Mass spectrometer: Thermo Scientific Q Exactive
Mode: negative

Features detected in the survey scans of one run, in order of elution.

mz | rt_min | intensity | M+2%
388.207 | 2.67 | 6.3e5 | -
287.223 | 2.67 | 6.0e5 | -
369.265 | 2.67 | 5.9e5 | -
461.312 | 2.67 | 5.7e5 | -
282.252 | 2.67 | 5.6e5 | -
211.061 | 2.67 | 5.2e5 | -
111.082 | 2.67 | 5.1e5 | -
311.223 | 2.67 | 4.9e5 | -
493.266 | 2.67 | 4.7e5 | -
499.219 | 2.67 | 4.7e5 | -
183.066 | 2.68 | 1.3e6 | -
405.287 | 2.68 | 8.5e5 | -
183.103 | 2.68 | 8.3e5 | -
383.280 | 2.68 | 7.0e5 | -
475.292 | 2.68 | 6.1e5 | -
260.122 | 2.68 | 6.1e5 | -
348.175 | 2.68 | 5.3e5 | -
331.191 | 2.68 | 4.5e5 | -
143.071 | 2.68 | 1.3e6 | -
151.076 | 2.68 | 1.2e6 | -
199.061 | 2.68 | 1.2e6 | -
349.151 | 2.68 | 9.6e5 | -
361.224 | 2.68 | 9.4e5 | -
886.553 | 2.68 | 6.6e5 | -
923.506 | 2.68 | 5.7e5 | -
157.087 | 2.68 | 5.5e5 | -
203.056 | 2.68 | 4.6e5 | -
389.530 | 2.69 | 1.7e6 | -
187.061 | 2.69 | 1.0e6 | -
153.056 | 2.69 | 9.8e5 | -
141.092 | 2.69 | 9.2e5 | -
333.193 | 2.69 | 8.0e5 | -
346.196 | 2.69 | 6.7e5 | -
113.024 | 2.69 | 6.6e5 | -
303.182 | 2.69 | 1.6e6 | -
139.077 | 2.69 | 1.6e6 | -
479.374 | 2.69 | 1.5e6 | -
158.061 | 2.69 | 1.4e6 | -
111.045 | 2.69 | 1.4e6 | -
341.125 | 2.69 | 1.1e6 | -
389.147 | 2.69 | 9.7e5 | -
503.251 | 2.69 | 9.0e5 | -
417.251 | 2.69 | 8.9e5 | -
333.207 | 2.69 | 8.3e5 | -
302.169 | 2.69 | 6.0e5 | -
290.133 | 2.69 | 4.7e5 | -
885.550 | 2.70 | 1.3e6 | -
203.093 | 2.70 | 1.2e6 | -
141.056 | 2.70 | 8.6e5 | -
359.245 | 2.70 | 7.9e5 | -
378.141 | 2.70 | 6.5e5 | -
449.203 | 2.70 | 6.0e5 | -
405.250 | 2.70 | 5.8e5 | -
314.242 | 2.70 | 5.4e5 | -
173.082 | 2.70 | 4.9e5 | -
226.117 | 2.70 | 4.5e5 | -
445.209 | 2.70 | 1.5e6 | -
137.061 | 2.70 | 1.2e6 | -
857.519 | 2.70 | 9.0e5 | -
139.040 | 2.70 | 8.2e5 | -
433.245 | 2.70 | 7.1e5 | -
258.143 | 2.70 | 6.8e5 | -
328.149 | 2.70 | 6.8e5 | -
334.115 | 2.70 | 6.2e5 | -
121.066 | 2.70 | 5.8e5 | -
286.138 | 2.70 | 5.8e5 | -
231.124 | 2.70 | 3.9e5 | -
217.072 | 2.71 | 1.6e6 | -
171.066 | 2.71 | 1.3e6 | -
377.183 | 2.71 | 1.2e6 | -
299.027 | 2.71 | 1.1e6 | -
127.077 | 2.71 | 1.0e6 | -
307.140 | 2.71 | 1.0e6 | -
146.025 | 2.71 | 7.7e5 | -
151.040 | 2.71 | 7.7e5 | -
155.108 | 2.71 | 6.7e5 | -
125.097 | 2.71 | 6.7e5 | -
95.050 | 2.71 | 6.7e5 | -
411.204 | 2.71 | 6.2e5 | -
391.198 | 2.71 | 5.5e5 | -
274.138 | 2.71 | 5.5e5 | -
291.145 | 2.71 | 5.5e5 | -
109.030 | 2.71 | 5.0e5 | -
353.234 | 2.71 | 3.9e5 | -
136.892 | 2.71 | 1.6e6 | -
261.098 | 2.71 | 1.4e6 | -
195.103 | 2.71 | 1.3e6 | -
115.076 | 2.71 | 1.2e6 | -
247.119 | 2.71 | 1.1e6 | -
245.140 | 2.71 | 8.8e5 | -
305.125 | 2.71 | 6.3e5 | -
379.199 | 2.72 | 4.9e5 | -
355.249 | 2.72 | 4.6e5 | -
349.106 | 2.72 | 1.6e6 | -
289.085 | 2.72 | 9.8e5 | -
317.197 | 2.72 | 9.1e5 | -
333.112 | 2.72 | 9.1e5 | -
319.177 | 2.72 | 7.1e5 | -
275.150 | 2.72 | 6.7e5 | -
453.190 | 2.72 | 5.4e5 | -
435.143 | 2.72 | 5.0e5 | -
353.014 | 2.72 | 4.7e5 | -
347.091 | 2.72 | 4.5e5 | -
525.249 | 2.72 | 4.2e5 | -
363.122 | 2.73 | 1.6e6 | -
451.212 | 2.73 | 1.6e6 | -
407.148 | 2.73 | 1.5e6 | -
439.283 | 2.73 | 1.2e6 | -
421.165 | 2.73 | 1.2e6 | -
261.135 | 2.73 | 1.1e6 | -
391.152 | 2.73 | 1.1e6 | -
467.206 | 2.73 | 1.1e6 | -
377.137 | 2.73 | 1.0e6 | -
305.080 | 2.73 | 1.0e6 | -
363.158 | 2.73 | 8.8e5 | -
347.127 | 2.73 | 8.5e5 | -
339.122 | 2.73 | 8.5e5 | -
465.226 | 2.73 | 8.4e5 | -
381.169 | 2.73 | 8.1e5 | -
263.069 | 2.73 | 7.3e5 | -
435.179 | 2.73 | 7.2e5 | -
335.163 | 2.73 | 6.8e5 | -
405.168 | 2.73 | 6.6e5 | -
479.206 | 2.73 | 6.6e5 | -
439.211 | 2.73 | 5.9e5 | -
395.166 | 2.73 | 5.7e5 | -
463.175 | 2.73 | 5.6e5 | -
405.132 | 2.73 | 5.4e5 | -
325.106 | 2.73 | 5.3e5 | -
291.065 | 2.73 | 4.8e5 | -
477.190 | 2.73 | 4.4e5 | -
391.117 | 2.73 | 4.3e5 | -
337.107 | 2.73 | 1.5e6 | -
323.127 | 2.73 | 1.4e6 | -
379.117 | 2.73 | 1.3e6 | -
251.069 | 2.73 | 1.3e6 | -
395.184 | 2.73 | 1.3e6 | -
341.138 | 2.73 | 1.2e6 | -
291.101 | 2.73 | 1.2e6 | -
277.085 | 2.73 | 1.2e6 | -
259.155 | 2.73 | 1.1e6 | -
351.158 | 2.73 | 1.0e6 | -
465.190 | 2.73 | 9.3e5 | -
321.148 | 2.73 | 8.4e5 | -
305.117 | 2.73 | 8.3e5 | -
449.196 | 2.73 | 8.2e5 | -
451.174 | 2.73 | 7.6e5 | -
319.096 | 2.73 | 7.3e5 | -
323.163 | 2.73 | 6.7e5 | -
283.096 | 2.73 | 5.9e5 | -
321.075 | 2.73 | 5.6e5 | -
303.101 | 2.73 | 5.5e5 | -
263.106 | 2.73 | 5.0e5 | -
397.199 | 2.73 | 4.8e5 | -
351.104 | 2.73 | 4.6e5 | -
409.146 | 2.73 | 4.5e5 | -
235.075 | 2.73 | 4.5e5 | -
381.205 | 2.73 | 4.2e5 | -
253.067 | 2.73 | 4.1e5 | -
293.117 | 2.74 | 1.4e6 | -
379.153 | 2.74 | 1.4e6 | -
411.180 | 2.74 | 1.1e6 | -
355.153 | 2.74 | 1.0e6 | -
367.153 | 2.74 | 1.0e6 | -
337.216 | 2.74 | 1.0e6 | -
297.111 | 2.74 | 1.0e6 | -
425.159 | 2.74 | 9.6e5 | -
397.164 | 2.74 | 9.3e5 | -
237.090 | 2.74 | 9.0e5 | -
339.158 | 2.74 | 8.8e5 | -
281.097 | 2.74 | 8.4e5 | -
325.143 | 2.74 | 8.3e5 | -
449.174 | 2.74 | 8.1e5 | -
335.091 | 2.74 | 8.1e5 | -
437.159 | 2.74 | 8.0e5 | -
437.195 | 2.74 | 7.7e5 | -
281.080 | 2.74 | 7.6e5 | -
265.085 | 2.74 | 7.5e5 | -
367.117 | 2.74 | 7.3e5 | -
217.108 | 2.74 | 7.1e5 | -
481.221 | 2.74 | 7.0e5 | -
323.108 | 2.74 | 7.0e5 | -
353.174 | 2.74 | 6.6e5 | -
411.161 | 2.74 | 6.0e5 | -
337.123 | 2.74 | 5.9e5 | -
409.200 | 2.74 | 5.8e5 | -
379.188 | 2.74 | 5.6e5 | -
311.108 | 2.74 | 5.5e5 | -
375.121 | 2.74 | 5.2e5 | -
311.091 | 2.74 | 5.1e5 | -
439.175 | 2.74 | 5.1e5 | -
389.137 | 2.74 | 4.8e5 | -
265.122 | 2.74 | 4.7e5 | -
449.159 | 2.74 | 4.3e5 | -
381.114 | 2.74 | 4.2e5 | -
381.150 | 2.74 | 4.1e5 | -
481.186 | 2.74 | 4.0e5 | -
383.148 | 2.74 | 4.0e5 | -
595.290 | 2.74 | 3.6e5 | -
383.129 | 2.74 | 3.4e5 | -
423.180 | 2.74 | 1.5e6 | 41
257.176 | 2.74 | 1.3e6 | -
159.066 | 2.74 | 1.1e6 | -
281.116 | 2.74 | 1.0e6 | -
295.132 | 2.74 | 1.0e6 | -
395.148 | 2.74 | 9.7e5 | -
381.133 | 2.74 | 9.3e5 | -
279.065 | 2.74 | 7.5e5 | -
423.143 | 2.74 | 7.0e5 | -
453.227 | 2.74 | 6.6e5 | -
580.363 | 2.74 | 5.8e5 | -
377.173 | 2.74 | 5.7e5 | -
239.051 | 2.74 | 5.0e5 | -
469.222 | 2.74 | 5.0e5 | -
526.296 | 2.74 | 4.7e5 | -
309.075 | 2.74 | 4.4e5 | -
495.202 | 2.74 | 4.1e5 | -
242.177 | 2.74 | 3.8e5 | -
476.279 | 2.75 | 9.3e5 | -
528.309 | 2.75 | 5.5e5 | -
425.195 | 2.75 | 4.9e5 | -
620.337 | 2.75 | 4.6e5 | -
495.238 | 2.75 | 4.2e5 | -
568.268 | 2.75 | 4.1e5 | -
367.214 | 2.75 | 3.5e5 | -
311.127 | 2.75 | 3.0e5 | -
323.091 | 2.75 | 1.7e6 | -
273.171 | 2.75 | 8.2e5 | -
571.290 | 2.75 | 6.6e5 | -
172.041 | 2.75 | 5.2e5 | -
325.087 | 2.75 | 4.8e5 | -
195.043 | 2.75 | 3.1e5 | -
643.290 | 2.75 | 3.0e5 | -
524.300 | 2.76 | 1.0e6 | -
840.533 | 2.76 | 9.5e5 | 40
478.295 | 2.76 | 5.8e5 | -
632.302 | 2.76 | 5.2e5 | -
496.269 | 2.76 | 5.2e5 | -
462.287 | 2.76 | 3.8e5 | -
508.341 | 2.76 | 4.0e5 | -
276.480 | 2.77 | 2.9e5 | -
498.264 | 2.77 | 2.9e5 | -
504.310 | 2.77 | 2.3e5 | -
816.533 | 2.78 | 1.3e6 | 39
164.840 | 2.78 | 1.0e6 | -
135.895 | 2.78 | 4.7e5 | -
604.320 | 2.78 | 3.5e5 | -
466.984 | 2.78 | 3.5e5 | -
382.487 | 2.78 | 5.6e5 | -
383.485 | 2.78 | 5.6e5 | -
436.488 | 2.78 | 4.1e5 | -
381.488 | 2.78 | 3.6e5 | -
250.977 | 2.79 | 1.1e6 | -
410.985 | 2.79 | 3.8e5 | -
125.946 | 2.79 | 1.7e6 | -
330.482 | 2.79 | 1.1e6 | -
355.985 | 2.79 | 1.1e6 | -
162.843 | 2.79 | 1.1e6 | -
74.940 | 2.79 | 1.0e6 | -
409.987 | 2.79 | 9.3e5 | -
199.970 | 2.79 | 7.7e5 | -
407.990 | 2.79 | 6.5e5 | -
127.944 | 2.79 | 6.2e5 | -
91.967 | 2.79 | 5.5e5 | -
408.988 | 2.79 | 4.3e5 | -
252.974 | 2.79 | 3.6e5 | -
437.487 | 2.79 | 3.0e5 | -
438.485 | 2.79 | 2.9e5 | -
159.030 | 2.79 | 2.4e5 | -
513.996 | 2.79 | 2.3e5 | -
108.920 | 2.80 | 9.3e5 | -
106.923 | 2.80 | 9.1e5 | -
299.986 | 2.80 | 8.3e5 | -
357.982 | 2.80 | 6.7e5 | -
358.981 | 2.80 | 5.7e5 | -
166.835 | 2.80 | 4.4e5 | -
127.017 | 2.80 | 3.3e5 | -
321.238 | 2.80 | 2.3e5 | -
353.988 | 2.80 | 4.2e5 | -
354.986 | 2.81 | 1.3e6 | -
460.993 | 2.81 | 8.0e5 | -
327.486 | 2.81 | 6.3e5 | -
326.488 | 2.81 | 2.2e5 | -
303.980 | 2.82 | 1.6e6 | -
291.210 | 2.82 | 3.6e5 | -
275.482 | 2.82 | 2.7e5 | -
465.985 | 2.82 | 2.2e5 | -
146.967 | 2.83 | 3.0e5 | -
246.983 | 2.83 | 1.0e6 | -
384.484 | 2.83 | 3.5e5 | -
99.926 | 2.83 | 2.7e5 | -
319.241 | 2.84 | 6.6e5 | -
490.490 | 2.84 | 4.2e5 | -
110.917 | 2.84 | 3.0e5 | -
302.982 | 2.84 | 3.3e5 | -
305.977 | 2.85 | 6.4e5 | -
489.491 | 2.85 | 4.3e5 | -
517.990 | 2.85 | 4.0e5 | -
492.487 | 2.85 | 2.5e5 | -
516.991 | 2.85 | 2.4e5 | -
838.007 | 2.87 | 2.9e5 | -
461.991 | 2.88 | 4.6e5 | -
198.954 | 2.88 | 2.3e5 | -
328.485 | 2.88 | 1.1e6 | -
595.498 | 2.88 | 2.8e5 | -
352.989 | 2.90 | 3.2e5 | -
411.984 | 2.91 | 4.8e5 | -
331.480 | 2.91 | 6.5e5 | -
491.488 | 2.91 | 3.5e5 | -
488.493 | 2.91 | 3.5e5 | -
622.998 | 2.91 | 2.7e5 | -
464.987 | 2.92 | 8.3e5 | -
783.006 | 2.92 | 2.2e5 | -
332.479 | 2.95 | 3.2e5 | -
543.492 | 2.96 | 2.3e5 | -
356.984 | 2.97 | 1.5e6 | -
329.483 | 2.97 | 1.3e6 | -
462.990 | 2.97 | 1.3e6 | -
515.993 | 2.97 | 4.6e5 | -
435.489 | 2.97 | 3.6e5 | -
623.997 | 2.97 | 2.6e5 | -
597.495 | 2.97 | 2.5e5 | -
819.532 | 2.97 | 2.2e5 | -
622.000 | 2.98 | 2.5e5 | -
836.009 | 2.99 | 2.5e5 | -
463.988 | 3.00 | 5.0e5 | -
844.567 | 3.01 | 3.2e5 | -
596.496 | 3.02 | 2.7e5 | -
231.124 | 3.03 | 2.4e5 | -
792.533 | 3.04 | 5.1e5 | 37
145.051 | 3.04 | 4.8e5 | -
167.035 | 3.04 | 2.5e5 | -
123.049 | 3.04 | 3.3e5 | -
145.087 | 3.05 | 2.6e5 | -
215.129 | 3.05 | 3.5e5 | -
189.041 | 3.07 | 4.9e5 | -
141.056 | 3.07 | 2.2e5 | -
103.040 | 3.08 | 4.4e5 | -
245.067 | 3.08 | 2.6e5 | -
464.302 | 3.09 | 6.3e5 | -
246.107 | 3.09 | 2.5e5 | -
92.035 | 3.09 | 2.5e5 | -
172.106 | 3.10 | 2.2e5 | -
128.035 | 3.11 | 4.4e5 | -
99.009 | 3.11 | 2.7e5 | -
134.047 | 3.11 | 2.2e5 | -
157.087 | 3.11 | 3.9e5 | -
254.080 | 3.12 | 3.4e5 | -
277.130 | 3.12 | 2.3e5 | -
131.071 | 3.14 | 2.6e5 | -
175.025 | 3.16 | 2.2e5 | -
158.082 | 3.22 | 4.1e5 | -
159.086 | 3.24 | 2.4e5 | -
178.051 | 3.26 | 2.2e5 | -
131.035 | 3.27 | 2.2e5 | -
71.014 | 3.28 | 1.2e6 | -
117.056 | 3.33 | 2.7e5 | -
144.870 | 3.35 | 2.2e5 | -
121.031 | 3.35 | 2.1e5 | -
116.973 | 3.35 | 6.6e5 | -
840.577 | 3.35 | 3.7e5 | 17
864.577 | 3.35 | 2.5e5 | -
146.867 | 3.35 | 2.2e5 | -
101.024 | 3.37 | 9.8e5 | -
118.970 | 3.38 | 2.2e5 | -
200.932 | 3.38 | 2.1e5 | -
208.935 | 3.38 | 5.8e5 | -
106.041 | 3.38 | 4.1e5 | -
210.932 | 3.38 | 2.5e5 | -
96.922 | 3.39 | 6.9e5 | -
99.009 | 3.39 | 2.5e5 | -
122.033 | 3.41 | 2.2e5 | -
116.072 | 3.43 | 7.6e5 | -
130.087 | 3.43 | 1.3e6 | -
73.029 | 3.45 | 6.2e5 | -
119.017 | 3.48 | 3.0e5 | -
120.038 | 3.48 | 2.2e5 | -
86.000 | 3.49 | 1.7e6 | -
94.981 | 3.53 | 4.2e5 | -
179.038 | 3.54 | 3.5e5 | -
87.045 | 3.57 | 3.4e5 | -
255.986 | 3.57 | 3.2e5 | -
219.176 | 3.63 | 3.0e5 | -
138.020 | 3.65 | 2.1e5 | -
769.503 | 3.66 | 2.2e5 | -
279.233 | 3.67 | 1.5e6 | -
396.349 | 3.67 | 3.1e5 | -
186.104 | 3.67 | 2.3e5 | -
144.046 | 3.68 | 1.7e6 | -
135.045 | 3.68 | 6.6e5 | -
159.056 | 3.68 | 2.2e5 | -
319.241 | 3.68 | 3.2e5 | -
130.066 | 3.68 | 2.9e5 | -
98.949 | 3.69 | 8.5e5 | -
265.148 | 3.69 | 3.6e5 | -
100.946 | 3.69 | 2.7e5 | -
395.275 | 3.70 | 3.1e5 | -
269.249 | 3.71 | 4.6e5 | -
291.210 | 3.71 | 2.2e5 | -
365.247 | 3.73 | 1.6e6 | -
